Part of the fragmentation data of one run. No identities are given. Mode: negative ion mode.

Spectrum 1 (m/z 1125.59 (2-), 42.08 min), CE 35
982.53 2
1103.55 100
1104.20 6

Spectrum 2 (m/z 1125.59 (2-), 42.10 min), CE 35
1094.87 2
1103.83 100

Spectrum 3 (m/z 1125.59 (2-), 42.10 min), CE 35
1103.56 100
1104.23 3

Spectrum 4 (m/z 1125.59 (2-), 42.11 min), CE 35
1094.83 3
1103.62 59
1104.25 100

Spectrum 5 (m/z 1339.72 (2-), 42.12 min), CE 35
1074.68 8
1083.64 6
1253.38 3
1277.82 10
1286.68 7
1287.31 6
1290.56 4
1299.88 42
1308.79 100
1312.50 3
1317.58 7
1318.18 14
1321.97 65
1761.83 4

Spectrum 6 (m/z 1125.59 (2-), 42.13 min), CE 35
1104.36 100
1105.14 17

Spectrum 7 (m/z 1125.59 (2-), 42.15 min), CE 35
1103.80 100

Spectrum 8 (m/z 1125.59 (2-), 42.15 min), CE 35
1103.56 100

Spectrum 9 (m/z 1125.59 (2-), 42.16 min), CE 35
1103.98 100
1104.64 28

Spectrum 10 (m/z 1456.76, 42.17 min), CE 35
670.58 7
727.41 9
994.63 7
1019.66 9
1036.59 52
1095.58 11
1130.56 5
1147.62 29
1165.59 19
1396.70 7
1414.65 100
1421.58 5
1438.80 17
1439.74 73

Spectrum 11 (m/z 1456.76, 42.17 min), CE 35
727.39 11
1036.58 57
1037.63 40
1095.66 14
1096.59 11
1147.63 30
1148.57 34
1165.59 13
1166.58 14
1397.82 9
1414.80 64
1415.70 99
1439.65 60
1440.73 100

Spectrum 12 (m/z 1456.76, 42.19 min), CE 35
670.43 9
727.53 10
994.71 8
1019.56 10
1036.60 59
1095.68 16
1105.60 5
1147.59 36
1165.65 20
1396.60 10
1414.66 100
1421.66 5
1438.78 19
1439.69 91

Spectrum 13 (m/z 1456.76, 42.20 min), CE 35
670.44 12
727.43 13
1036.62 74
1037.70 35
1095.48 21
1096.65 12
1147.63 42
1148.63 30
1165.64 19
1414.70 96
1415.69 85
1438.71 17
1439.69 100
1440.65 69

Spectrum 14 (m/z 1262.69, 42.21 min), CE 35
804.59 9
976.60 7
1018.50 2
1036.50 4
1103.66 7
1105.56 8
1129.54 15
1130.56 10
1133.71 12
1147.56 100
1220.60 16
1243.96 4
1244.62 24
1245.66 16

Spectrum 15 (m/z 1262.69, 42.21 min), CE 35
804.53 9
976.56 7
1129.56 11
1130.58 17
1131.60 6
1133.58 13
1134.65 7
1147.61 100
1148.57 72
1220.57 15
1221.61 14
1244.69 30
1245.67 34
1246.67 12

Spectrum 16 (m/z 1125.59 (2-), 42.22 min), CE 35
1104.20 100

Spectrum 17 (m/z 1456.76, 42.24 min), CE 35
670.56 8
727.49 10
994.61 10
1019.70 9
1036.71 55
1095.71 14
1105.60 6
1147.60 41
1165.56 19
1396.61 7
1414.70 100
1421.69 6
1438.82 24
1439.68 80

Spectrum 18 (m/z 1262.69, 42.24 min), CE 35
804.47 7
824.45 2
976.57 8
1036.62 3
1103.66 8
1105.72 7
1129.56 16
1130.65 8
1133.68 10
1147.62 100
1220.66 16
1244.58 31
1245.69 14

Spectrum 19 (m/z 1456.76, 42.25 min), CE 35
727.48 11
1036.63 59
1037.62 44
1095.62 14
1096.66 14
1147.63 31
1148.65 32
1165.66 19
1166.62 14
1414.64 74
1415.64 100
1439.10 29
1439.82 74
1440.75 80

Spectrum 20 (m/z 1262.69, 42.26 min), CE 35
804.51 10
1105.60 7
1129.56 9
1130.58 17
1131.60 8
1133.57 10
1134.63 10
1147.58 100
1148.59 75
1220.63 17
1221.72 15
1244.61 28
1245.62 40
1246.67 11

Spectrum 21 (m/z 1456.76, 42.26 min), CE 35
1036.58 21
1037.61 60
1038.67 27
1096.56 17
1148.61 37
1149.62 21
1166.64 19
1167.61 10
1415.62 100
1416.67 79
1423.59 9
1439.80 21
1440.65 93
1441.66 77

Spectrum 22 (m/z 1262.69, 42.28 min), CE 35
804.64 10
976.56 9
1018.55 4
1036.72 4
1103.64 7
1105.60 10
1129.59 13
1130.61 11
1133.70 11
1147.58 100
1202.67 3
1220.60 19
1244.55 28
1245.68 17

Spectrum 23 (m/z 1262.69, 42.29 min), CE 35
804.58 11
976.48 7
1105.49 7
1129.63 12
1130.65 18
1131.71 7
1133.56 10
1147.62 100
1148.64 73
1220.54 15
1221.57 12
1244.59 26
1245.61 37
1246.67 10

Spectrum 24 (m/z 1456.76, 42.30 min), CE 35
1036.54 20
1037.62 54
1038.64 20
1096.56 16
1147.82 14
1148.65 34
1149.65 18
1166.64 18
1415.09 19
1415.70 92
1416.66 69
1439.55 16
1440.65 100
1441.71 59

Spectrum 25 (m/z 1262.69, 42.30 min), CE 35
805.48 5
977.60 5
1104.71 6
1106.76 6
1130.71 9
1131.63 11
1134.60 9
1148.51 100
1149.64 43
1221.67 16
1222.56 7
1245.60 30
1246.59 29
1247.59 9

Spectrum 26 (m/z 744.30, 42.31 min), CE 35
488.34 3
514.26 19
525.23 6
568.31 97
585.24 80
629.14 4
637.34 5
664.18 69
665.45 22
682.20 100
700.39 28
713.26 4
722.37 27
726.21 25

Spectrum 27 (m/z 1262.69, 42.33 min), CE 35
805.50 9
977.49 7
1104.71 6
1106.67 6
1130.65 8
1131.62 17
1134.49 13
1148.49 100
1149.70 47
1221.69 18
1222.66 12
1245.60 31
1246.60 35
1247.47 9

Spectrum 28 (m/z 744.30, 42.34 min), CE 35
514.36 13
525.36 6
568.27 93
585.21 93
629.29 8
637.20 7
664.18 79
665.38 19
669.97 7
682.27 100
699.87 7
700.49 27
722.48 23
726.20 21

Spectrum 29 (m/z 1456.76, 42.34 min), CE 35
1020.59 11
1036.50 14
1037.69 49
1038.63 35
1096.57 16
1097.65 11
1148.55 27
1149.59 28
1166.60 20
1415.80 68
1416.79 91
1440.02 23
1440.75 60
1441.76 100

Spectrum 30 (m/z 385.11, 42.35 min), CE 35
249.12 8
267.07 100

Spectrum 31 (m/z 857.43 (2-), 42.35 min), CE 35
751.82 3
767.53 3
776.42 31
812.55 100
813.59 7
818.54 10
824.88 5
826.19 5
827.53 28
829.48 2
835.55 12
839.12 16
839.87 12
1081.62 5

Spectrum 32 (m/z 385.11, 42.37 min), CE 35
249.04 9
267.16 100

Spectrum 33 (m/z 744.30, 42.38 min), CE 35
514.31 16
525.33 8
568.22 89
585.26 61
637.38 9
663.74 12
664.34 48
665.29 30
682.26 100
700.41 27
713.50 7
722.57 9
725.94 19
726.56 4

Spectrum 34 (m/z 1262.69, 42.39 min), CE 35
805.61 9
1107.58 11
1130.58 10
1131.54 22
1132.68 10
1134.64 10
1135.55 14
1148.56 89
1149.53 100
1221.56 16
1222.55 16
1245.57 25
1246.57 59
1247.59 18

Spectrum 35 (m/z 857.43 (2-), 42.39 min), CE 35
776.47 13
777.14 2
797.50 5
812.58 100
818.50 3
826.83 5
827.68 12
835.13 2
839.52 5

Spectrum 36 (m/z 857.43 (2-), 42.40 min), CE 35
703.42 3
766.47 3
776.54 10
782.46 3
797.68 12
812.54 100
813.75 4
818.47 4
826.81 3
827.48 18
835.00 7
839.60 2
842.53 4
1553.66 3

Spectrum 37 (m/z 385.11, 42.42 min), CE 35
249.13 10
267.08 100

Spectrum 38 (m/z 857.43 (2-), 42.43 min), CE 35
710.20 4
745.66 3
757.04 3
776.49 17
797.59 4
806.46 3
812.46 100
813.40 3
824.50 3
827.37 21
833.15 3
839.28 3
841.85 5
847.84 3

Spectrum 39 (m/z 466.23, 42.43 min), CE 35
144.92 4
148.95 2
304.20 4
316.30 100
317.26 4
320.36 4
346.21 4
379.40 4
430.12 2
451.22 5

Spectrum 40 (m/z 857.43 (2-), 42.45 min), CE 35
755.21 3
776.58 11
797.56 7
812.59 100
817.33 2
818.69 4
827.55 11
839.44 2

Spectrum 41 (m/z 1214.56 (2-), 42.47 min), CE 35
1104.34 8
1108.65 10
1113.10 34
1115.69 41
1121.61 18
1130.91 100
1174.89 16
1183.82 81
1190.71 20
1192.53 31
1193.20 10
1196.80 52
1199.48 17
1501.68 12

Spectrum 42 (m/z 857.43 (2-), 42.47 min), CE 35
776.45 5
777.07 4
797.63 6
812.63 100
818.35 4
827.50 13
839.72 6
848.70 2

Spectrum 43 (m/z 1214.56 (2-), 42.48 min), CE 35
1108.57 15
1112.96 23
1115.56 32
1121.60 30
1130.56 100
1168.68 11
1174.55 14
1177.53 10
1183.59 43
1190.61 26
1192.38 46
1196.52 57
1199.67 15
1501.79 10

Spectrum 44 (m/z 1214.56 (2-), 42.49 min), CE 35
1113.26 40
1115.82 57
1116.65 10
1121.80 25
1122.63 10
1130.50 54
1131.17 100
1174.78 12
1183.58 28
1184.24 37
1190.84 37
1192.92 47
1197.01 59
1199.80 28

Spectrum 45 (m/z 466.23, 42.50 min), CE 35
145.04 6
149.09 2
316.21 100
317.28 5
320.37 10
346.32 2
379.24 4
430.04 2
448.21 3
450.38 5

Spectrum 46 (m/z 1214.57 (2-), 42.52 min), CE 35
1106.76 14
1108.83 11
1112.94 17
1113.66 10
1115.76 31
1121.81 20
1130.72 100
1184.00 21
1190.76 31
1192.79 22
1196.80 22
1199.41 11
1200.12 7
1501.67 8

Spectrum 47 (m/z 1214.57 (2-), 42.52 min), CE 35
1113.01 27
1115.56 33
1121.47 13
1122.26 18
1130.51 100
1168.54 9
1174.62 11
1183.60 31
1190.61 42
1192.56 19
1196.68 37
1199.57 24
1501.71 11
1988.28 70

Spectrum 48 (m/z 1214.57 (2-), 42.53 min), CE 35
1113.24 35
1115.76 40
1121.79 19
1122.50 11
1130.72 100
1131.51 28
1183.84 24
1190.83 30
1191.74 11
1192.80 22
1196.81 23
1199.77 18
1948.59 26
1978.43 26

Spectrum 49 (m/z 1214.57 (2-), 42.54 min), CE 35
1109.37 14
1113.68 37
1116.27 45
1122.50 25
1130.92 86
1131.76 100
1184.39 17
1185.17 13
1191.02 30
1191.74 37
1193.20 34
1197.35 42
1200.17 30
1969.50 23

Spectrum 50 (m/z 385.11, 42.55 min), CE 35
249.17 9
250.11 5
267.08 100
268.16 61

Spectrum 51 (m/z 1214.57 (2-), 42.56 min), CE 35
1104.08 8
1106.64 8
1108.80 9
1113.24 25
1115.69 31
1121.79 18
1130.75 100
1181.73 6
1183.47 13
1190.81 21
1192.80 22
1196.77 23
1199.76 18
1501.53 8

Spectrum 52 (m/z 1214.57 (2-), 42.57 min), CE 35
1091.11 12
1108.58 16
1113.02 35
1115.46 27
1121.45 26
1130.50 100
1168.65 9
1190.54 28
1191.33 10
1192.41 23
1196.67 34
1199.35 12
1501.63 16
1985.49 12

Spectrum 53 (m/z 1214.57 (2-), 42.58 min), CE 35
1108.83 9
1112.90 17
1113.68 13
1115.83 27
1121.83 23
1130.90 100
1183.77 12
1190.84 28
1192.97 27
1196.80 16
1197.62 8
1199.53 9
1200.30 8
1501.51 11

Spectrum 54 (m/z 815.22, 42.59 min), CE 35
259.00 3
287.17 3
315.02 13
330.10 10
345.09 100
685.55 4
792.73 7
796.15 3
797.29 3
799.59 4
800.28 2
805.96 2

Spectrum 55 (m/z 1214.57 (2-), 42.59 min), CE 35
1113.34 23
1113.99 20
1116.28 61
1122.29 24
1123.05 10
1130.92 57
1131.62 100
1178.26 11
1184.81 17
1191.22 48
1192.07 10
1193.27 34
1197.30 28
1200.34 26

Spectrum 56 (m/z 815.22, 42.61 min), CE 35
287.00 3
315.08 16
330.18 17
345.10 100
653.25 3
792.44 3
796.58 3
799.75 6

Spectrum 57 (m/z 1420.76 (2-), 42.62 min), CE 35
784.30 12
1046.29 12
1191.96 11
1353.85 18
1375.45 18
1377.23 10
1389.14 66
1389.96 25
1393.34 17
1395.22 9
1398.24 92
1398.85 100
1405.22 9
1923.86 8

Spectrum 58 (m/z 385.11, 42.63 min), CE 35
249.07 8
250.01 3
267.12 100
268.12 62
367.95 3

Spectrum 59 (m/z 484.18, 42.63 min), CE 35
160.22 17
161.04 33
178.83 39
215.26 11
255.41 13
304.16 35
322.27 100
355.14 13
424.41 47
439.18 22
440.14 18
448.24 35
452.05 19
466.09 15

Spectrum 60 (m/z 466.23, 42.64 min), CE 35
145.05 4
148.97 4
316.22 100
317.27 4
320.27 7
379.30 6
430.16 2

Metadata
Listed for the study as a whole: food metagenome, blank sample
Instrument: LTQ-FT (Thermo Fisher Scientific)
Run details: food: Bread; organism: food metagenome
Data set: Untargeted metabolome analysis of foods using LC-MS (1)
